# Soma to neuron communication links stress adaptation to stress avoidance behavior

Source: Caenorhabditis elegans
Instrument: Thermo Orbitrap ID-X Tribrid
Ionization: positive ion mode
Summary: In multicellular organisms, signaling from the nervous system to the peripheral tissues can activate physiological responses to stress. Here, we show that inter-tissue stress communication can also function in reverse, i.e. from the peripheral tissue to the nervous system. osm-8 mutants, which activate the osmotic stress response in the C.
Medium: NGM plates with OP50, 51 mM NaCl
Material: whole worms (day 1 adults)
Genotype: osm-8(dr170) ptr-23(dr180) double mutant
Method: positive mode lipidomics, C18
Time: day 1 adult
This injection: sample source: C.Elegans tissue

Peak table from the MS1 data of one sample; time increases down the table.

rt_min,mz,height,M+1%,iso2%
6.63,837.528,6.0e5,127,-
6.63,1250.796,4.9e5,142,-
6.63,827.500,4.6e5,-,-
6.63,927.658,2.0e5,-,-
6.63,1262.289,1.7e5,-,-
6.65,854.590,5.3e5,44,-
6.65,849.022,2.6e5,-,-
6.65,876.539,2.5e5,-,-
6.65,825.583,2.4e5,-,-
6.65,865.497,2.1e5,-,-
6.65,584.028,1.6e5,-,-
6.68,875.538,2.6e5,-,-
6.68,776.543,2.4e5,68,-
6.68,794.533,1.8e5,-,-
6.70,810.564,3.3e5,-,-
6.70,540.447,1.6e5,-,-
6.73,676.491,4.4e5,31,-
6.73,566.441,1.8e5,-,-
6.73,416.301,1.6e5,-,-
6.73,494.296,1.5e5,-,-
6.75,786.564,1.2e6,47,13
6.75,852.574,4.3e5,61,-
6.75,840.575,4.2e5,61,-
6.75,759.497,1.5e5,52,-
6.78,822.564,1.2e6,-,-
6.78,820.548,8.7e5,49,-
6.78,829.583,4.8e5,-,-
6.78,828.573,1.5e5,-,-
6.80,364.233,4.4e5,-,-
6.80,446.311,2.1e5,-,-
6.80,448.254,1.9e5,-,-
6.80,716.960,1.7e5,-,-
6.80,465.318,1.7e5,-,-
6.80,450.306,1.6e5,-,-
6.80,390.212,1.5e5,-,-
6.83,726.507,1.6e6,41,12
6.83,406.243,4.9e5,-,-
6.83,348.238,2.6e5,-,-
6.83,955.610,2.3e5,130,-
6.83,769.575,2.3e5,-,-
6.83,374.254,2.3e5,-,-
6.83,1432.912,1.8e5,111,-
6.83,294.191,1.5e5,-,-
6.83,759.748,1.5e5,-,-
6.85,714.507,1.0e6,41,13
6.85,384.384,5.7e5,32,-
6.85,390.249,4.1e5,-,-
6.85,812.522,3.7e5,-,-
6.85,844.606,2.5e5,49,-
6.85,796.512,1.5e5,67,-
6.88,830.590,1.3e6,51,-
6.88,774.506,4.9e5,39,-
6.88,864.574,1.7e5,49,-
6.88,756.517,1.6e5,-,-
6.88,776.232,1.6e5,61,62
6.91,753.526,1.3e6,29,-
6.91,836.520,4.3e5,55,-
6.91,448.290,3.4e5,23,-
6.91,360.238,2.7e5,-,-
6.91,446.275,2.0e5,-,-
6.91,437.345,1.8e5,-,-
6.91,744.518,1.6e5,-,-
6.93,842.590,5.9e5,48,-
6.93,350.217,3.6e5,-,-
6.93,434.275,2.3e5,-,-
6.93,379.216,1.6e5,-,-
6.96,762.564,2.3e5,42,-
6.98,814.594,2.0e5,56,-
6.98,661.528,1.7e5,-,-
7.03,784.491,1.8e6,53,-
7.03,826.559,4.1e5,48,-
7.03,825.022,2.6e5,-,-
7.06,702.506,1.6e6,40,15
7.06,1241.940,7.4e5,92,41
7.06,840.493,2.9e5,48,-
7.06,814.029,2.1e5,-,-
7.06,889.642,2.0e5,76,-
7.06,919.652,1.8e5,48,-
7.08,786.503,6.8e5,50,-
7.08,798.528,4.0e5,38,-
7.08,717.211,2.5e5,50,-
7.08,717.461,2.5e5,-,-
7.08,1432.913,1.5e5,-,-
7.11,812.580,4.3e5,48,-
7.11,956.279,2.9e5,-,-
7.13,758.532,2.5e5,65,-
7.13,674.924,2.3e5,-,-
7.13,358.222,2.0e5,-,-
7.16,780.517,3.5e5,42,-
7.16,408.259,3.3e5,29,-
7.16,392.264,2.5e5,-,-
7.16,344.207,2.5e5,-,-
7.16,352.233,2.3e5,-,-
7.16,300.180,2.3e5,-,-
7.16,778.558,2.1e5,-,-
7.16,478.389,1.8e5,-,-
7.16,674.673,1.8e5,87,-
7.18,854.590,3.7e5,-,-
7.18,466.425,3.0e5,-,-
7.18,826.595,2.6e5,56,-
7.18,899.228,2.1e5,198,-
7.18,774.564,2.1e5,46,-
7.18,853.577,1.9e5,-,-
7.21,812.520,7.0e5,53,13
7.21,750.507,4.4e5,38,-
7.21,848.592,3.0e5,58,34
7.24,676.551,3.8e5,47,-
7.24,836.578,3.6e5,58,-
7.24,427.378,1.7e5,-,-
7.24,762.564,1.5e5,-,-
7.26,800.580,1.5e6,46,-
7.26,816.554,3.6e5,68,-
7.26,712.490,1.5e5,61,-
7.29,866.510,2.7e5,54,-
7.29,839.542,2.3e5,118,-
7.29,945.669,2.0e5,42,-
7.31,828.502,7.9e5,33,-
7.31,829.505,3.6e5,-,-
7.31,828.487,2.6e5,63,-
7.31,915.660,2.1e5,44,-
7.31,1264.812,2.0e5,-,-
7.31,932.539,1.7e5,-,-
7.31,1253.319,1.6e5,192,-
7.31,851.035,1.6e5,-,-
7.34,484.436,6.9e5,37,-
7.34,828.512,4.9e5,52,-
7.34,832.605,3.1e5,36,-
7.34,788.522,3.1e5,66,-
7.34,836.588,2.7e5,-,-
7.34,818.591,2.5e5,55,-
7.34,707.594,1.5e5,-,-
7.36,419.386,9.6e5,22,-
7.36,442.462,5.5e5,38,-
7.36,584.452,5.4e5,38,-
7.36,414.430,5.3e5,35,-
7.36,361.383,3.5e5,-,-
7.36,874.543,2.5e5,-,-
7.39,371.306,9.3e5,30,-
7.41,399.383,9.3e5,25,-
7.41,436.342,6.2e5,-,-
7.41,413.266,3.3e5,-,-
7.41,332.207,2.9e5,-,-
7.41,905.515,1.7e5,-,-
7.41,795.592,1.7e5,53,-
7.44,900.559,1.8e6,59,17
7.44,774.504,1.2e6,54,13
7.44,888.517,3.5e5,50,-
7.44,730.529,3.1e5,-,-
7.44,916.548,3.0e5,58,-
7.44,856.606,2.3e5,63,-
7.44,883.532,1.8e5,-,-
7.44,929.544,1.5e5,-,-
7.46,702.507,1.5e6,42,9
7.46,690.507,5.5e5,42,13
7.46,810.577,4.8e5,44,-
7.46,760.548,3.6e5,37,-
7.49,318.227,1.7e5,-,-
7.49,702.567,1.5e5,-,-
7.51,760.491,1.8e6,51,26
7.51,366.373,3.8e5,30,-
7.54,722.475,5.0e5,40,-
7.54,778.490,2.1e5,31,-
7.57,836.592,9.0e5,56,25
7.57,840.574,4.1e5,54,-
7.57,788.580,4.0e5,54,-
7.57,810.563,2.1e5,-,-
7.59,814.537,2.6e5,66,-
7.59,838.535,2.6e5,-,-
7.59,675.544,1.6e5,-,-
7.62,869.371,1.5e5,-,-
7.64,852.574,6.4e5,55,-
7.64,828.487,2.6e5,54,-
7.67,729.526,1.2e6,-,-
7.67,839.541,2.8e5,105,-
7.67,866.510,2.3e5,65,-
7.67,1253.318,1.6e5,183,-
7.67,929.675,1.6e5,41,-
7.69,828.620,3.1e5,48,-
7.69,915.659,2.3e5,62,-
7.69,678.507,2.2e5,-,-
7.69,828.472,2.1e5,-,-
7.69,945.670,1.6e5,53,-
7.72,1480.989,1.6e5,-,-
7.74,760.549,3.0e5,48,-
7.74,1017.128,2.3e5,88,-
7.74,758.533,2.3e5,42,-
7.74,776.544,1.5e5,-,-
7.77,782.532,1.9e5,59,-
7.77,1050.338,1.6e5,101,-
7.77,678.755,1.5e5,-,-
7.79,698.499,1.5e6,51,11
7.79,670.468,1.5e6,48,11
7.79,711.494,9.1e5,45,-
7.79,690.567,3.5e5,47,-
7.79,408.259,3.0e5,-,-
7.79,824.580,2.3e5,-,-
7.79,432.296,2.2e5,-,-
7.79,1456.988,2.2e5,99,-
7.79,740.546,2.0e5,-,-
7.79,290.196,1.8e5,-,-
